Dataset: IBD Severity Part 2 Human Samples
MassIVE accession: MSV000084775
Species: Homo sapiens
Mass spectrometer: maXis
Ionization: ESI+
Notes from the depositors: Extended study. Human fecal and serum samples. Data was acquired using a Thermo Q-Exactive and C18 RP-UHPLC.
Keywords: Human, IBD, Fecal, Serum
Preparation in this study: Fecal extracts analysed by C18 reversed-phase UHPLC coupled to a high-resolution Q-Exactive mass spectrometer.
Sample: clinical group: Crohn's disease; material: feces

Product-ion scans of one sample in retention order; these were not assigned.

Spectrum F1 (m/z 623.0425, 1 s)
#,m/z,intensité
1,540.006,999
2,558.017,357
3,477.990,330
4,455.990,183
5,393.971,179
6,475.994,172
7,541.009,128
8,415.972,100
9,413.975,99
10,331.953,84

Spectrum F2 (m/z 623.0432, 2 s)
#,m/z,intensité
1,540.006,999
2,477.989,385
3,558.017,300
4,455.988,179
5,475.997,164
6,393.971,150
7,413.977,125
8,541.007,123
9,415.971,108
10,331.954,87

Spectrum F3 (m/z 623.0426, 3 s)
#,m/z,intensité
1,540.006,999
2,477.989,419
3,558.018,330
4,475.993,190
5,393.971,173
6,455.987,168
7,415.973,129
8,541.012,108
9,413.975,104
10,331.956,78

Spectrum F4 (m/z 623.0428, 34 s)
#,m/z,intensité
1,540.005,999
2,477.990,389
3,558.016,351
4,393.972,201
5,475.992,187
6,455.988,164
7,415.974,132
8,413.977,102
9,331.957,89
10,541.005,80

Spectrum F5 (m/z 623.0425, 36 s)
#,m/z,intensité
1,540.007,999
2,558.017,348
3,477.991,333
4,475.993,233
5,393.970,159
6,455.987,143
7,413.976,119
8,415.974,96
9,541.008,89
10,351.962,77

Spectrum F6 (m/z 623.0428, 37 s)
#,m/z,intensité
1,540.006,999
2,558.016,391
3,477.990,365
4,475.994,228
5,455.988,225
6,541.009,154
7,415.970,151
8,393.971,140
9,331.955,109
10,413.981,103

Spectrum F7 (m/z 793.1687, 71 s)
#,m/z,intensité
1,172.133,999
2,173.137,121
3,154.123,112
4,155.125,39

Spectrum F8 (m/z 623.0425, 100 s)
#,m/z,intensité
1,540.007,999
2,477.989,403
3,558.017,359
4,475.994,213
5,393.971,209
6,455.986,181
7,415.971,114
8,413.980,113
9,541.011,104
10,331.953,90

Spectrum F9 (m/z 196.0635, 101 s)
#,m/z,intensité
1,108.044,999
2,80.049,923
3,136.039,363
4,109.030,53
5,81.054,48
6,110.057,41
7,109.047,41
8,137.042,39
9,178.049,38
10,92.050,37

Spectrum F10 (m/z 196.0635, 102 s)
#,m/z,intensité
1,108.044,999
2,80.049,773
3,136.038,309
4,109.048,47
5,178.050,44
6,81.053,44
7,110.059,29
8,65.039,22
9,92.049,21

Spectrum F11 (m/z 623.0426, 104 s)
#,m/z,intensité
1,540.006,999
2,477.990,379
3,558.017,314
4,385.070,261
5,413.977,169
6,475.993,164
7,403.082,157
8,447.072,155
9,393.970,150
10,455.987,146

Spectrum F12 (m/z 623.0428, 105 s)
#,m/z,intensité
1,540.008,999
2,477.990,351
3,558.017,313
4,385.070,273
5,455.987,187
6,413.977,142
7,393.968,141
8,475.994,139
9,403.080,137
10,415.974,127

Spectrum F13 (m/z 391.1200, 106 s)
#,m/z,intensité
1,178.049,999
2,196.060,600
3,136.039,392
4,179.052,81
5,197.063,69
6,108.044,63
7,152.069,60
8,110.060,47
9,137.040,41

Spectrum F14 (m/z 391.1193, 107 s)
#,m/z,intensité
1,178.049,999
2,196.060,680
3,136.040,371
4,108.043,104
5,179.053,87
6,137.043,63
7,197.067,55
8,152.070,54
9,154.051,28
10,221.018,22

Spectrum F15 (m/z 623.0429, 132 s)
#,m/z,intensité
1,540.006,999
2,477.990,319
3,558.017,247
4,393.972,180
5,475.995,154
6,455.986,141
7,415.972,139
8,413.977,125
9,331.952,79
10,541.008,67

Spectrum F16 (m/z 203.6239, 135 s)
#,m/z,intensité
1,91.054,999
2,84.081,782
3,70.065,352
4,116.069,178
5,110.097,164
6,117.070,127
7,85.083,89
8,92.055,70
9,84.961,54
10,142.085,53

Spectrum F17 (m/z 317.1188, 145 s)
#,m/z,intensité
1,136.076,999
2,91.054,600
3,119.051,447
4,137.077,157
5,92.056,130
6,158.928,112
7,159.113,90
8,84.962,89
9,280.085,61
10,109.071,55

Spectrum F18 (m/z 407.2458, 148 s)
#,m/z,intensité
1,230.139,999
2,84.081,880
3,246.150,423
4,164.107,407
5,323.196,405
6,212.127,383
7,86.097,226
8,196.131,219
9,231.140,206
10,371.219,169

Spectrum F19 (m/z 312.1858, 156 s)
#,m/z,intensité
1,167.070,999
2,168.074,162
3,123.044,109
4,84.044,59
5,110.072,54
6,72.081,46
7,84.081,46
8,86.096,41
9,169.076,33
10,70.065,31

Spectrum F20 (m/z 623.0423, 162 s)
#,m/z,intensité
1,540.007,999
2,477.990,437
3,558.017,322
4,393.971,176
5,455.989,172
6,415.973,146
7,413.977,137
8,475.995,119
9,331.950,101
10,351.961,71

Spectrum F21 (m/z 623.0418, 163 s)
#,m/z,intensité
1,540.006,999
2,558.019,386
3,477.989,382
4,393.971,289
5,455.987,186
6,475.995,185
7,541.007,145
8,415.972,118
9,413.978,94
10,331.953,64

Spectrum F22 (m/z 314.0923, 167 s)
#,m/z,intensité
1,148.039,999
2,120.046,265
3,166.049,256
4,149.045,89
5,240.049,46
6,192.063,42
7,167.087,39
8,174.896,38
9,148.988,34
10,240.073,34

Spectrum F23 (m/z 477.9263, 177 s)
#,m/z,intensité
1,86.096,999
2,84.045,637
3,215.142,397
4,143.116,351
5,233.153,317
6,344.183,297
7,132.102,275
8,201.087,275
9,242.190,263
10,167.078,244

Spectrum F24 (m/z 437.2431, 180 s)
#,m/z,intensité
1,107.048,999
2,123.044,701
3,193.087,475
4,183.065,369
5,155.071,316
6,140.046,178
7,184.068,145
8,87.045,143
9,231.121,140
10,110.069,135

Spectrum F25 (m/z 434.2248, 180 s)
#,m/z,intensité
1,183.066,999
2,193.084,962
3,107.050,891
4,155.070,595
5,87.043,439
6,123.042,232
7,140.049,174
8,95.049,153
9,188.070,146
10,130.064,144

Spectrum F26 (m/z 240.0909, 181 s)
#,m/z,intensité
1,162.055,999
2,135.031,734
3,106.065,521
4,134.059,382
5,107.036,239
6,153.041,194
7,136.033,150
8,163.058,119
9,180.065,95
10,79.043,68

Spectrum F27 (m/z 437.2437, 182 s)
#,m/z,intensité
1,123.046,999
2,87.046,974
3,155.069,642
4,183.066,642
5,120.080,581
6,156.078,387
7,107.050,377
8,74.061,347
9,193.087,347
10,224.982,331

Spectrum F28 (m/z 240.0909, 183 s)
#,m/z,intensité
1,135.031,999
2,106.064,745
3,134.059,561
4,162.055,521
5,153.043,420
6,79.042,256
7,107.037,237
8,180.065,175
9,107.067,129
10,163.056,96

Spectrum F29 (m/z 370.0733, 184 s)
#,m/z,intensité
1,170.026,999
2,108.044,988
3,126.054,966
4,138.055,824
5,110.059,727
6,181.041,447
7,201.049,412
8,86.096,264
9,139.059,202
10,370.070,188

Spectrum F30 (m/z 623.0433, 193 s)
#,m/z,intensité
1,540.006,999
2,477.991,370
3,558.017,336
4,393.970,247
5,475.995,201
6,455.983,170
7,541.006,117
8,413.975,115
9,415.974,103
10,331.954,85

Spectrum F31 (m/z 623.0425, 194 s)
#,m/z,intensité
1,540.005,999
2,558.014,431
3,477.988,351
4,541.008,211
5,393.970,177
6,455.986,162
7,475.995,143
8,415.973,126
9,413.976,100
10,351.962,69

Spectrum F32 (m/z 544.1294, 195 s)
#,m/z,intensité
1,368.087,999
2,152.071,384
3,184.043,326
4,369.090,190
5,122.059,155
6,370.091,97
7,92.049,88
8,185.049,82
9,153.076,49
10,335.103,45

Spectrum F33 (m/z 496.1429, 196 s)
#,m/z,intensité
1,180.065,999
2,299.066,590
3,162.054,439
4,317.080,264
5,281.053,149
6,318.075,97
7,120.079,88
8,300.071,81
9,136.039,75
10,494.227,60

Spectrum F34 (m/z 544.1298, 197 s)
#,m/z,intensité
1,368.088,999
2,152.071,395
3,122.060,105
4,369.092,95
5,370.087,95
6,184.042,69
7,159.090,60
8,92.048,59
9,84.081,56
10,185.049,48

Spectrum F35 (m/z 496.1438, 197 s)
#,m/z,intensité
1,180.065,999
2,299.067,661
3,162.054,630
4,317.075,276
5,281.058,147
6,318.081,141
7,163.056,104
8,329.108,103
9,86.095,96
10,300.067,86

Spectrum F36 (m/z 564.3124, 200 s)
#,m/z,intensité
1,120.080,999
2,247.143,685
3,86.096,416
4,219.145,333
5,89.059,316
6,121.084,258
7,300.162,252
8,376.186,244
9,318.179,241
10,547.329,236

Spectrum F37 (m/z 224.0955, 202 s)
#,m/z,intensité
1,108.044,999
2,136.040,668
3,80.049,458
4,206.081,146
5,92.051,82
6,110.060,80
7,109.049,65
8,176.975,62
9,148.042,49
10,91.055,40

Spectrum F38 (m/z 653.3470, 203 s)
#,m/z,intensité
1,622.021,999
2,221.079,803
3,342.210,690
4,394.187,618
5,339.084,608
6,393.101,587

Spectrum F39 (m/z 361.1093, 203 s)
#,m/z,intensité
1,162.055,999
2,180.065,323
3,106.065,153
4,134.059,119
5,135.032,70
6,163.056,63
7,129.102,47
8,181.066,45
9,135.064,35
10,153.038,34

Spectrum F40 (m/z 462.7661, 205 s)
#,m/z,intensité
1,317.114,999
2,299.103,204
3,460.210,186
4,126.091,124
5,300.107,98
6,318.115,84
7,83.085,63
8,184.042,58
9,336.106,53
10,180.099,52

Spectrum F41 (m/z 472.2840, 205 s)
#,m/z,intensité
1,317.113,999
2,318.117,214
3,228.133,196
4,86.097,136
5,169.061,122
6,242.149,113
7,180.102,112
8,131.117,105
9,129.104,101
10,299.108,101

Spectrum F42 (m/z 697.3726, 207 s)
#,m/z,intensité
1,697.363,999
2,250.123,13
3,387.144,11
4,695.275,11
5,130.997,10

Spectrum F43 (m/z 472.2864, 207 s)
#,m/z,intensité
1,317.112,999
2,169.061,218
3,180.101,205
4,299.101,127
5,318.119,104
6,181.061,90
7,242.151,74
8,470.241,67
9,243.132,59
10,470.178,55

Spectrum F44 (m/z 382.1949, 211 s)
#,m/z,intensité
1,180.101,999
2,379.685,549
3,380.226,509
4,111.044,470
5,311.194,386
6,86.097,376
7,120.080,366
8,318.148,351
9,323.127,351
10,148.103,311

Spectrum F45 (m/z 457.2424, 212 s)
#,m/z,intensité
1,221.081,999
2,401.157,237
3,137.059,93
4,332.096,80
5,180.105,70
6,177.111,64
7,454.229,62
8,402.167,54
9,334.131,47
10,457.238,46

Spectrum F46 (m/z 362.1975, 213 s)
#,m/z,intensité
1,359.176,999
2,110.071,789
3,359.247,759
4,187.142,709
5,318.916,709
6,252.080,669
7,359.682,649
8,323.142,609

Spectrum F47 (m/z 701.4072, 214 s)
#,m/z,intensité
1,644.007,999
2,86.096,596
3,475.153,349
4,102.055,345
5,90.974,341
6,452.828,341
7,698.303,323
8,461.151,318
9,508.022,273
10,110.074,264

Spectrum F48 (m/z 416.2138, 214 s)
#,m/z,intensité
1,165.054,999
2,207.064,887
3,251.091,394
4,121.028,372
5,357.132,297
6,107.048,205
7,211.076,169
8,208.071,160
9,166.059,85
10,271.098,76

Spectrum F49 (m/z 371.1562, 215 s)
#,m/z,intensité
1,141.022,999
2,183.070,328
3,169.054,305
4,143.038,288
5,221.050,275
6,126.012,256
7,169.027,233
8,195.033,231
9,193.054,215
10,211.075,212

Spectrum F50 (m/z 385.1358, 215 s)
#,m/z,intensité
1,141.023,999
2,143.037,519
3,221.049,512
4,183.070,450
5,126.012,357
6,134.069,336
7,193.054,330
8,169.052,291
9,167.039,233
10,195.032,229

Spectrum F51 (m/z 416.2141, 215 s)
#,m/z,intensité
1,165.055,999
2,207.065,812
3,357.133,371
4,121.028,306
5,251.092,302
6,107.049,215
7,211.076,177
8,208.068,141
9,166.057,113
10,192.041,72

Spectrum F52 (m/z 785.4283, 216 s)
#,m/z,intensité
1,498.254,999
2,459.209,521
3,399.192,514
4,180.103,485
5,567.128,485

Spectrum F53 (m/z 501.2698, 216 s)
#,m/z,intensité
1,499.255,999
2,498.258,798
3,498.757,791
4,180.102,641
5,215.141,634
6,138.091,565
7,397.105,559
8,270.173,515
9,338.253,440
10,229.160,433

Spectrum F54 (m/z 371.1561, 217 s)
#,m/z,intensité
1,141.022,999
2,183.070,586
3,169.054,548
4,143.038,541
5,221.051,420
6,169.028,355
7,126.012,354
8,167.038,277
9,193.054,247
10,195.033,244

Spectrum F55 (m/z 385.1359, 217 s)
#,m/z,intensité
1,141.022,999
2,193.056,400
3,221.050,398
4,143.037,355
5,169.029,351
6,169.055,287
7,211.073,284
8,183.071,283
9,195.033,275
10,167.038,220

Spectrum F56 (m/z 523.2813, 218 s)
#,m/z,intensité
1,520.259,999
2,520.775,632
3,521.273,439
4,133.087,249
5,166.083,239
6,229.085,229
7,262.925,229
8,305.190,213
9,520.139,210

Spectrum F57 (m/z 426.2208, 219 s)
#,m/z,intensité
1,180.102,999
2,181.105,252
3,303.132,227
4,423.200,208
5,273.127,198
6,371.992,173
7,326.148,153
8,305.189,140
9,84.088,124
10,265.095,124

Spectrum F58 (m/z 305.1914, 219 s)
#,m/z,intensité
1,180.102,999
2,138.092,284
3,121.087,252
4,120.079,236
5,108.081,202
6,124.075,184
7,181.105,106
8,166.084,100
9,95.087,98
10,162.091,81

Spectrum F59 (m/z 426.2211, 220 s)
#,m/z,intensité
1,180.102,999
2,426.217,399
3,126.091,96
4,181.105,75
5,302.154,38
6,166.085,35
7,273.125,35
8,83.084,32
9,351.004,28

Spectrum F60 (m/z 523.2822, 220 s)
#,m/z,intensité
1,227.176,999
2,199.182,655
3,520.255,624
4,521.275,491
5,86.096,478
6,464.163,366
7,180.100,349
8,475.863,323
9,116.071,310
10,72.078,301

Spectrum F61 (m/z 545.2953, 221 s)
#,m/z,intensité
1,542.278,999
2,542.781,562
3,133.087,384
4,180.103,348
5,543.191,245
6,243.121,227
7,225.125,205
8,543.278,167
9,177.115,165
10,521.250,158

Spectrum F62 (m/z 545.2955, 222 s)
#,m/z,intensité
1,542.278,999
2,542.784,662
3,180.103,587
4,543.283,580
5,305.188,392
6,300.160,372
7,89.061,356
8,116.068,349
9,543.779,329
10,318.172,306

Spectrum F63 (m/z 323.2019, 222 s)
#,m/z,intensité
1,108.081,999
2,180.102,774
3,168.102,297
4,120.080,197
5,124.074,175
6,245.161,137
7,110.095,126
8,167.093,87
9,181.103,78
10,162.089,67

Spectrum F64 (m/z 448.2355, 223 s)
#,m/z,intensité
1,379.155,999
2,361.145,762
3,136.040,674
4,445.211,656
5,268.076,650
6,362.146,487
7,219.149,468
8,382.171,425
9,84.959,369
10,286.099,369

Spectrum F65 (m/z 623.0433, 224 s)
#,m/z,intensité
1,540.005,999
2,477.988,354
3,558.019,293
4,393.972,229
5,475.991,199
6,455.987,186
7,413.975,179
8,415.973,132
9,541.009,119
10,331.955,96

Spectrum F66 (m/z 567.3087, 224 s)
#,m/z,intensité
1,564.295,999
2,564.790,838
3,180.103,295
4,565.292,142
5,181.108,126
6,305.180,114
7,89.059,113
8,168.102,113
9,195.119,108
10,524.276,106

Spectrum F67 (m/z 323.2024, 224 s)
#,m/z,intensité
1,108.080,999
2,180.102,853
3,168.100,215
4,245.165,137
5,95.085,123
6,121.088,120
7,120.078,119
8,166.087,118
9,156.100,116
10,138.092,114

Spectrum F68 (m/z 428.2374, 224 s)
#,m/z,intensité
1,305.148,999
2,245.124,273
3,370.212,271
4,293.185,245
5,306.152,232
6,425.714,224
7,138.053,222
8,371.206,156
9,412.230,148
10,301.118,125

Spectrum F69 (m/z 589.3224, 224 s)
#,m/z,intensité
1,586.300,999
2,229.154,478
3,586.802,349
4,587.340,327
5,177.116,312
6,487.050,272
7,387.841,264
8,509.523,261
9,433.132,254
10,587.297,250

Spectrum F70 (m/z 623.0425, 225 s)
#,m/z,intensité
1,540.005,999
2,477.988,382
3,558.016,277
4,393.970,238
5,475.992,212
6,455.988,190
7,415.973,154
8,541.007,126
9,413.978,101
10,331.957,97

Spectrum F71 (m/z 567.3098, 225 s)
#,m/z,intensité
1,564.294,999
2,180.100,508
3,133.088,496
4,564.792,348
5,287.146,229
6,155.069,217
7,243.127,207
8,89.060,205
9,520.194,200
10,134.090,192

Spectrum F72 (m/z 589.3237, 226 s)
#,m/z,intensité
1,586.302,999
2,587.308,477
3,180.104,361
4,586.807,309
5,133.086,300
6,587.810,158
7,181.107,118
8,305.159,116
9,542.164,109
10,309.157,93

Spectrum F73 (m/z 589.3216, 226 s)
#,m/z,intensité
1,586.303,999
2,586.806,418
3,587.304,383
4,133.085,214
5,89.061,176
6,243.124,86
7,180.100,82
8,177.110,81
9,586.040,65
10,587.169,63

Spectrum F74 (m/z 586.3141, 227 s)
#,m/z,intensité
1,133.086,999
2,356.220,405
3,195.123,368
4,393.212,368
5,89.062,327
6,392.825,318
7,571.278,304
8,180.101,295
9,544.788,285
10,555.016,285

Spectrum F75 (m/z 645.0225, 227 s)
#,m/z,intensité
1,645.014,999
2,611.327,788
3,180.102,440
4,619.301,408
5,611.822,353
6,597.295,344
7,435.112,316
8,521.879,303
9,619.801,298
10,535.814,289

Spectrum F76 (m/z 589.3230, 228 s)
#,m/z,intensité
1,586.303,999
2,586.804,738
3,133.086,624
4,177.111,463
5,587.303,459
6,180.101,430
7,89.061,282
8,305.185,243
9,243.123,210
10,481.257,200

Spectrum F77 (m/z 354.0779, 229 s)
#,m/z,intensité
1,126.055,999
2,108.044,833
3,170.026,821
4,110.060,758
5,138.054,729
6,185.052,490
7,306.068,95
8,139.060,93
9,136.044,92
10,109.050,91

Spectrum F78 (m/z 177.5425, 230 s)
#,m/z,intensité
1,166.018,999
2,137.016,573
3,165.011,547
4,93.057,262
5,138.054,167
6,120.043,161
7,134.049,156
8,121.051,149
9,168.013,92
10,92.049,80

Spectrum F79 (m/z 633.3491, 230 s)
#,m/z,intensité
1,630.324,999
2,469.256,669
3,344.176,655
4,630.831,650
5,133.084,551
6,89.060,519
7,512.239,493
8,631.331,296
9,177.116,259
10,631.848,225

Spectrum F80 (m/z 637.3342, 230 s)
#,m/z,intensité
1,344.173,999
2,633.842,405
3,343.164,377
4,469.255,254
5,634.340,249
6,512.239,245
7,345.176,180
8,470.265,76
9,180.098,57
10,513.238,54

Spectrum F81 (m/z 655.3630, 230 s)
#,m/z,intensité
1,652.339,999
2,652.841,629
3,652.272,333
4,180.107,309
5,653.302,226
6,430.280,220
7,161.078,216
8,646.132,213
9,229.107,206
10,364.156,203

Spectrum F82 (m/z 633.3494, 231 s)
#,m/z,intensité
1,630.327,999
2,630.831,423
3,133.086,406
4,631.328,340
5,631.829,299
6,469.255,201
7,89.062,183
8,344.180,156
9,512.242,150
10,393.208,148

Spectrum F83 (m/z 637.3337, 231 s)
#,m/z,intensité
1,344.173,999
2,633.838,909
3,634.341,841
4,343.166,509
5,469.253,322
6,634.845,311
7,512.241,257
8,345.177,231
9,513.248,114
10,633.336,105

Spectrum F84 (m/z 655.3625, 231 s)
#,m/z,intensité
1,652.340,999
2,653.331,775
3,133.085,742
4,652.847,613
5,653.274,320
6,421.101,272
7,173.076,268
8,89.058,257
9,641.200,242
10,303.170,224

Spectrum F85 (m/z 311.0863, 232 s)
#,m/z,intensité
1,156.076,999
2,108.044,857
3,92.049,422
4,156.011,314
5,154.061,211
6,173.057,188
7,141.053,127
8,245.102,87
9,157.079,83
10,230.078,69

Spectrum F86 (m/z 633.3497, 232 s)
#,m/z,intensité
1,630.332,999
2,133.087,826
3,630.830,650
4,631.340,577
5,89.058,464
6,180.101,392
7,631.849,372
8,437.226,252
9,131.067,235
10,243.130,191

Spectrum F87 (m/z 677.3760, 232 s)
#,m/z,intensité
1,674.364,999
2,674.867,708
3,675.365,460
4,675.854,421
5,283.145,352
6,544.775,330
7,518.685,291
8,675.307,291
9,180.101,278
10,506.674,278

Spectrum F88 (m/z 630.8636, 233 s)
#,m/z,intensité
1,133.086,999
2,89.059,929
3,175.096,591
4,622.031,510
5,177.113,494
6,415.246,478
7,419.217,440
8,86.094,424
9,293.140,387
10,336.104,360

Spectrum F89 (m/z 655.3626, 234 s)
#,m/z,intensité
1,652.340,999
2,652.843,588
3,653.343,568
4,133.085,251
5,177.113,173
6,89.060,132
7,180.104,101
8,350.183,92
9,523.228,80
10,527.467,79

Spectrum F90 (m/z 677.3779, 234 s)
#,m/z,intensité
1,674.854,999
2,674.356,792
3,133.084,624
4,675.363,491
5,437.235,297
6,89.061,294
7,675.860,262
8,622.025,242
9,631.169,236
10,331.178,223

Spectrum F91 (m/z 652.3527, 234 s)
#,m/z,intensité
1,89.059,999
2,305.183,475
3,229.159,347
4,244.138,318
5,622.027,308
6,650.327,308
7,226.948,284
8,312.077,284

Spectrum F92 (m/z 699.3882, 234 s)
#,m/z,intensité
1,644.016,999
2,696.363,957
3,180.101,827
4,697.359,392
5,542.842,378
6,696.879,336
7,697.297,313
8,311.082,303
9,357.054,285
10,697.871,275

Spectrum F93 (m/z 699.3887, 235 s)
#,m/z,intensité
1,644.011,999
2,696.370,390
3,697.389,307
4,697.864,216
5,650.343,185
6,340.182,174
7,180.103,169
8,370.129,169
9,99.063,159
10,305.191,154

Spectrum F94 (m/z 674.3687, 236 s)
#,m/z,intensité
1,133.084,999
2,349.181,858
3,437.233,743
4,89.058,589
5,180.103,544
6,555.646,506
7,419.223,493
8,597.459,455
9,243.120,429
10,481.262,397

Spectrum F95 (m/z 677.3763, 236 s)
#,m/z,intensité
1,674.855,999
2,674.358,962
3,133.084,478
4,180.101,401
5,675.354,321
6,89.059,213
7,675.874,185
8,177.112,165
9,511.303,142
10,245.125,137

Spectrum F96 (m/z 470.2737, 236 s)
#,m/z,intensité
1,345.181,999
2,470.268,379
3,346.183,222
4,166.086,175
5,344.172,121
6,126.091,90
7,180.103,84
8,285.163,65
9,110.070,55
10,83.085,48

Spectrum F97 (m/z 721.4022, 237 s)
#,m/z,intensité
1,718.877,999
2,89.059,636
3,718.376,614
4,213.124,449
5,177.119,417
6,365.146,363
7,387.912,347
8,719.396,315

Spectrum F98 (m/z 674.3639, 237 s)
#,m/z,intensité
1,674.367,999
2,327.207,419
3,89.058,376
4,177.111,326
5,239.148,286
6,547.315,283
7,287.141,244
8,133.085,240
9,181.105,240
10,87.042,229

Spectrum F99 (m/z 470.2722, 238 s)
#,m/z,intensité
1,345.182,999
2,346.187,258
3,166.086,146
4,110.071,122
5,180.099,112
6,83.085,83
7,303.171,80
8,344.171,78
9,126.092,76
10,272.156,70

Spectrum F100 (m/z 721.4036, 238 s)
#,m/z,intensité
1,718.386,999
2,133.085,833
3,718.885,768
4,719.380,667
5,719.429,324
6,239.121,278
7,178.111,256
8,161.914,234
9,247.172,216
10,644.025,206

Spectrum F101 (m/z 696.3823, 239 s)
#,m/z,intensité
1,133.087,999
2,287.146,305
3,694.339,279
4,643.040,275
5,679.593,265
6,688.865,262
7,111.042,249
8,89.058,239
9,662.343,233
10,694.255,226

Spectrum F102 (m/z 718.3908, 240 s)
#,m/z,intensité
1,437.242,999
2,133.084,872
3,598.230,654
4,86.097,562
5,212.108,487
6,371.101,487
7,415.194,478

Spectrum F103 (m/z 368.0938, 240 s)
#,m/z,intensité
1,92.049,999
2,184.042,459
3,122.060,303
4,152.070,281
5,185.049,156
6,138.054,150
7,93.052,128
8,137.046,71
9,94.066,49
10,169.017,49

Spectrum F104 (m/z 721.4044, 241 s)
#,m/z,intensité
1,718.877,999
2,718.378,903
3,89.060,594
4,719.366,442
5,710.902,364
6,583.992,327
7,604.736,327
8,328.199,322
9,133.084,290
10,463.261,286

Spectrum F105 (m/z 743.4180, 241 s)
#,m/z,intensité
1,740.397,999
2,133.084,290
3,732.415,263
4,327.166,213
5,130.072,195
6,679.998,173
7,740.903,173
8,331.178,158
9,615.978,155

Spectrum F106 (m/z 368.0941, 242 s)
#,m/z,intensité
1,92.049,999
2,184.042,372
3,122.060,371
4,152.070,203
5,138.056,199
6,154.032,138
7,137.047,79
8,93.052,66
9,123.065,53
10,185.047,45

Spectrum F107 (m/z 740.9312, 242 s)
#,m/z,intensité
1,133.086,999
2,732.425,723
3,738.307,723
4,733.752,523
5,739.298,475
6,415.222,469
7,569.320,420
8,648.168,393

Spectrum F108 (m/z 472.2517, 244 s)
#,m/z,intensité
1,180.101,999
2,303.170,145
3,181.105,132
4,347.156,94
5,348.172,56
6,86.096,54
7,168.067,51
8,304.173,50
9,124.076,39
10,469.306,38

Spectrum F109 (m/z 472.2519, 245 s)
#,m/z,intensité
1,180.101,999
2,303.170,187
3,347.158,148
4,181.104,137
5,168.065,72
6,348.162,61
7,124.075,46
8,108.044,34
9,121.087,24
10,308.137,24

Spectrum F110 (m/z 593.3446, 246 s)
#,m/z,intensité
1,344.173,999
2,343.165,679
3,468.250,353
4,345.176,332
5,469.255,331
6,470.259,157
7,271.140,72
8,181.105,68
9,346.178,59
10,591.311,53

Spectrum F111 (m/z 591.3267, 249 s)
#,m/z,intensité
1,470.265,999
2,471.268,117
3,344.174,95
4,345.180,95
5,469.258,57
6,468.249,49
7,343.166,38
8,180.102,32

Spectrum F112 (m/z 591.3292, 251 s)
#,m/z,intensité
1,470.264,999
2,591.325,337
3,345.182,298
4,589.323,222
5,471.267,180
6,589.242,129
7,180.104,118
8,469.250,117
9,589.657,104
10,140.066,91

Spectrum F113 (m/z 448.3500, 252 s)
#,m/z,intensité
1,430.332,999
2,128.071,353
3,431.335,312
4,161.133,64
5,273.222,51
6,432.337,44
7,255.210,37
8,100.074,35
9,140.106,32
10,156.103,31

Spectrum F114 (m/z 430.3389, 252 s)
#,m/z,intensité
1,128.071,999
2,255.212,141
3,180.100,119
4,273.224,87
5,224.940,83
6,100.074,78
7,318.243,66
8,139.037,65
9,161.130,64
10,159.117,61

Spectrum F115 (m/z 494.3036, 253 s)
#,m/z,intensité
1,414.337,999
2,396.326,598
3,415.340,373
4,397.331,181
5,494.297,99
6,416.342,54
7,180.100,40
8,134.099,28
9,126.093,24
10,170.083,24

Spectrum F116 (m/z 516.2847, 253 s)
#,m/z,intensité
1,396.327,999
2,180.098,174
3,397.327,111
4,513.171,93
5,213.119,92
6,477.147,86
7,266.911,74
8,86.096,72
9,292.836,71
10,169.046,70

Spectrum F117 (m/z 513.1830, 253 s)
#,m/z,intensité
1,396.327,999
2,180.101,209
3,151.033,139
4,473.158,125
5,397.323,113
6,477.152,113
7,181.102,106
8,412.329,105
9,258.117,89
10,418.307,83

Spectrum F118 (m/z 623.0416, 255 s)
#,m/z,intensité
1,540.005,999
2,477.990,337
3,558.019,335
4,393.969,192
5,475.992,176
6,455.987,154
7,541.006,136
8,415.973,114
9,413.977,103
10,351.960,87
